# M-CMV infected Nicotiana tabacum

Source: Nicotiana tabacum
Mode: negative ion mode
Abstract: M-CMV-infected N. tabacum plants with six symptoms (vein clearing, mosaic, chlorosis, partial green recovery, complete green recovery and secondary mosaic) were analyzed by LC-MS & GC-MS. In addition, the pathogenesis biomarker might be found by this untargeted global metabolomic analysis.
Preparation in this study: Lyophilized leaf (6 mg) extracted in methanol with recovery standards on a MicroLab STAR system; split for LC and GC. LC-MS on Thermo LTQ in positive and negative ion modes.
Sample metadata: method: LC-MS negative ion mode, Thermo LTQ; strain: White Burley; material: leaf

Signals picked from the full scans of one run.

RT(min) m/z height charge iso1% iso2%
6.09 721.8 1.5e3 - - -
6.09 415.6 1.4e3 - - -
6.09 884.9 1.4e3 - - -
6.09 228.3 1.3e3 - - -
6.09 361.5 1.2e3 - - -
6.09 943.2 1.2e3 - - -
6.09 923.1 1.1e3 - - -
6.09 610.8 9.8e2 - - -
6.09 894.4 9.3e2 - - -
6.09 936.4 7.8e2 - - -
6.09 712.6 6.6e2 - - -
6.09 364.6 2.4e3 1 37 -
6.09 396.2 2.2e3 - - -
6.09 929.8 1.9e3 - - -
6.09 827.5 1.7e3 - - -
6.09 668.7 1.6e3 - - -
6.09 303.4 1.2e3 - - -
6.09 233.3 1.2e3 - - -
6.09 627.5 8.1e2 - - -
6.09 413.3 5.7e2 - - -
6.10 745.6 4.1e3 - - -
6.10 737.7 4.0e3 - - -
6.10 770.7 3.5e3 1 59 -
6.10 374.8 3.2e3 - - -
6.10 730.9 2.5e3 - - -
6.10 901.0 2.4e3 - - -
6.10 871.7 2.4e3 - - -
6.10 716.7 2.2e3 - - -
6.10 452.6 2.0e3 - - -
6.10 941.9 1.6e3 - - -
6.10 623.7 1.3e3 - - -
6.10 691.1 9.9e2 - - -
6.11 423.5 4.3e3 - - -
6.11 854.7 1.6e3 - - -
6.11 757.6 1.3e3 - - -
6.11 169.1 8.7e2 - - -
6.11 917.4 8.5e2 - - -
6.11 156.4 7.1e2 - - -
6.12 732.8 3.1e3 - - -
6.12 726.7 2.5e3 1 52 -
6.12 824.6 1.9e3 - - -
6.12 810.3 1.7e3 - - -
6.12 728.8 1.1e3 - - -
6.12 756.8 9.1e2 - - -
6.12 703.7 8.6e2 - - -
6.12 885.6 2.9e3 - - -
6.12 879.0 2.0e3 - - -
6.12 905.8 2.0e3 - - -
6.12 814.5 2.0e3 - - -
6.12 800.7 1.9e3 - - -
6.12 729.9 1.9e3 - - -
6.12 114.1 1.7e3 - - -
6.12 682.9 1.5e3 1 67 -
6.12 935.3 1.2e3 - - -
6.12 425.6 1.1e3 - - -
6.12 924.9 9.9e2 - - -
6.12 687.8 9.3e2 - - -
6.12 569.5 8.6e2 - - -
6.13 795.4 2.7e3 - - -
6.13 323.4 1.2e3 - - -
6.13 973.8 9.4e2 - - -
6.13 434.6 6.5e2 - - -
6.14 801.9 3.0e3 - - -
6.14 292.6 2.6e3 - - -
6.14 120.1 1.8e3 - - -
6.14 799.5 1.6e3 - - -
6.14 772.7 1.2e3 - - -
6.14 665.8 1.1e3 - - -
6.14 264.4 1.1e3 - - -
6.14 755.9 8.8e2 - - -
6.15 709.4 2.2e3 - - -
6.15 641.8 2.1e3 - - -
6.15 907.0 1.9e3 - - -
6.15 722.6 1.4e3 - - -
6.15 904.7 1.3e3 - - -
6.15 848.6 1.3e3 - - -
6.15 923.8 1.2e3 - - -
6.15 734.9 1.1e3 - - -
6.15 609.0 1.0e3 - - -
6.15 917.0 1.0e3 - - -
6.15 931.9 8.3e2 - - -
6.15 351.2 6.2e2 - - -
6.15 870.6 4.1e3 - - -
6.15 327.3 2.1e3 - - -
6.15 663.9 1.9e3 - - -
6.15 633.0 1.7e3 - - -
6.15 796.6 1.4e3 - - -
6.15 887.2 1.3e3 - - -
6.15 889.8 1.3e3 - - -
6.15 220.3 1.1e3 - - -
6.15 271.4 1.0e3 - - -
6.15 524.6 9.4e2 - - -
6.15 553.1 7.7e2 - - -
6.16 104.0 2.8e3 - - -
6.16 705.7 1.8e3 1 52 -
6.16 907.6 1.7e3 - - -
6.16 506.6 1.5e3 - - -
6.16 986.9 1.2e3 - - -
6.16 753.7 1.2e3 1 57 -
6.16 589.7 9.2e2 - - -
6.16 677.8 8.6e2 - - -
6.16 568.7 7.3e2 - - -
6.16 326.4 6.9e2 - - -
6.17 720.8 2.0e3 - - -
6.17 651.7 1.5e3 - - -
6.17 640.7 1.4e3 - - -
6.17 676.9 1.1e3 - - -
6.17 888.7 1.1e3 - - -
6.17 545.7 1.0e3 - - -
6.17 485.6 9.7e2 - - -
6.17 912.9 8.5e2 - - -
6.17 937.5 6.1e2 - - -
6.18 88.1 2.0e3 - - -
6.18 337.7 1.8e3 - - -
6.18 825.5 1.4e3 - - -
6.18 400.7 1.4e3 - - -
6.18 607.1 1.1e3 - - -
6.18 548.7 1.1e3 - - -
6.18 251.2 9.7e2 - - -
6.18 892.9 9.6e2 - - -
6.18 649.8 8.6e2 - - -
6.18 864.2 8.4e2 - - -
6.18 691.4 7.5e2 - - -
6.18 280.4 4.1e3 - - -
6.18 841.5 2.1e3 - - -
6.18 811.4 1.3e3 - - -
6.18 505.4 1.2e3 - - -
6.18 397.5 1.1e3 - - -
6.18 735.5 9.8e2 - - -
6.18 377.3 9.3e2 - - -
6.18 919.9 6.3e2 - - -
6.19 479.6 1.6e3 - - -
6.19 781.7 9.7e2 - - -
6.20 669.6 1.1e3 - - -
6.20 577.6 8.9e2 - - -
6.20 323.4 8.2e2 - - -
6.20 237.3 7.2e2 - - -
6.20 688.9 5.8e2 - - -
6.20 307.4 5.6e2 - - -
6.21 886.2 2.1e3 - - -
6.21 778.7 2.0e3 - - -
6.21 398.8 1.4e3 - - -
6.21 265.3 1.1e3 - - -
6.21 627.7 8.9e2 - - -
6.21 707.0 7.6e2 - - -
6.21 620.9 7.5e2 - - -
6.21 321.4 7.5e2 - - -
6.21 628.9 6.2e2 - - -
6.21 686.1 4.7e2 - - -
6.21 903.7 2.6e3 - - -
6.21 846.5 2.5e3 1 64 -
6.21 828.0 1.8e3 - - -
6.21 401.2 1.8e3 - - -
6.21 385.6 1.1e3 - - -
6.21 421.4 1.0e3 - - -
6.21 898.2 1.0e3 - - -
6.22 381.5 2.5e3 - - -
6.22 642.7 1.9e3 - - -
6.22 716.7 1.6e3 - - -
6.22 889.4 1.1e3 - - -
6.22 951.7 1.1e3 - - -
6.22 493.5 9.9e2 - - -
6.22 599.5 9.2e2 - - -
6.22 394.0 6.4e2 - - -
6.22 861.1 5.8e2 - - -
6.22 955.8 5.6e2 - - -
6.22 621.2 4.7e2 - - -
6.23 461.6 4.0e3 1 36 12
6.23 675.8 2.3e3 - - -
6.23 668.6 2.1e3 - - -
6.23 840.4 1.7e3 - - -
6.23 370.8 1.3e3 - - -
6.23 174.2 1.1e3 - - -
6.23 390.1 1.1e3 - - -
6.23 826.2 1.0e3 - - -
6.23 505.8 9.0e2 - - -
6.23 923.4 8.1e2 - - -
6.23 366.9 5.7e2 - - -
6.23 383.4 4.8e2 - - -
6.23 524.5 4.6e2 - - -
6.24 674.9 1.3e3 - - -
6.24 653.8 1.1e3 - - -
6.24 729.7 1.1e3 - - -
6.24 755.4 1.1e3 - - -
6.24 971.7 9.6e2 - - -
6.24 905.0 8.4e2 - - -
6.24 692.4 7.5e2 - - -
6.24 677.6 7.5e2 - - -
6.24 261.3 6.4e2 - - -
6.24 932.8 6.0e2 - - -
6.24 795.5 3.2e3 - - -
6.24 745.2 1.8e3 - - -
6.24 894.5 1.2e3 1 66 -
6.24 801.8 1.2e3 - - -
6.24 920.6 9.5e2 - - -
6.24 826.9 8.9e2 - - -
6.24 725.7 7.8e2 - - -
6.24 607.5 6.4e2 - - -
6.24 943.0 6.3e2 - - -
6.24 715.8 6.0e2 - - -
